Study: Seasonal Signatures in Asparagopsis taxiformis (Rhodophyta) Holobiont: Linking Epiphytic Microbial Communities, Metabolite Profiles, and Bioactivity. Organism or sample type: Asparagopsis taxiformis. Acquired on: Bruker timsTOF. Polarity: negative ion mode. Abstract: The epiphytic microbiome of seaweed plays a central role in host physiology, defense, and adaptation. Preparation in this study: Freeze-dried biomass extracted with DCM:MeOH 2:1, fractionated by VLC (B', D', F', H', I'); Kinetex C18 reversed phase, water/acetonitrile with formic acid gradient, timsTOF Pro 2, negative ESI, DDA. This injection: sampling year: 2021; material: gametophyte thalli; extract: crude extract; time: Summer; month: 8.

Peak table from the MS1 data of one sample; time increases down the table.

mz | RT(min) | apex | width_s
495.315 | 8.46 | 2.6e3 | 5
293.210 | 8.46 | 2.4e3 | 7
543.373 | 8.46 | 2.2e3 | 5
311.259 | 8.46 | 1.6e3 | 5
429.691 | 8.48 | 5.1e3 | 5
433.687 | 8.48 | 4.7e3 | 6
463.091 | 8.48 | 1.6e3 | 7
485.072 | 8.50 | 1.8e3 | 8
563.017 | 8.50 | 1.5e3 | 7
313.239 | 8.54 | 1.8e3 | 99
343.268 | 8.56 | 1.9e3 | 69
677.368 | 8.59 | 2.4e3 | 5
371.221 | 8.61 | 2.6e3 | 5
723.472 | 8.61 | 2.5e3 | 5
325.216 | 8.63 | 3.3e3 | 5
573.038 | 8.63 | 2.8e3 | 5
144.965 | 8.63 | 1.5e3 | 38
307.196 | 8.65 | 2.2e3 | 50
686.431 | 8.66 | 3.2e3 | 8
571.513 | 8.68 | 5.0e3 | 7
547.422 | 8.68 | 2.4e3 | 14
871.541 | 8.68 | 1.3e3 | 5
873.501 | 8.70 | 3.0e3 | 7
309.205 | 8.70 | 1.6e3 | 5
619.464 | 8.73 | 3.5e3 | 7
467.232 | 8.73 | 2.8e3 | 83
288.779 | 8.73 | 1.7e3 | 18
534.353 | 8.75 | 1.3e3 | 10
545.388 | 8.78 | 5.3e3 | 7
853.479 | 8.80 | 2.2e3 | 6
658.278 | 8.82 | 4.9e3 | 31
269.213 | 8.82 | 2.9e3 | 78
672.293 | 8.82 | 2.5e3 | 29
250.754 | 8.82 | 1.4e3 | 17
414.323 | 8.84 | 2.1e3 | 6
350.307 | 8.86 | 4.1e3 | 7
709.420 | 8.86 | 3.4e3 | 5
576.430 | 8.86 | 2.8e3 | 6
841.531 | 8.86 | 2.0e3 | 6
428.338 | 8.86 | 1.9e3 | 7
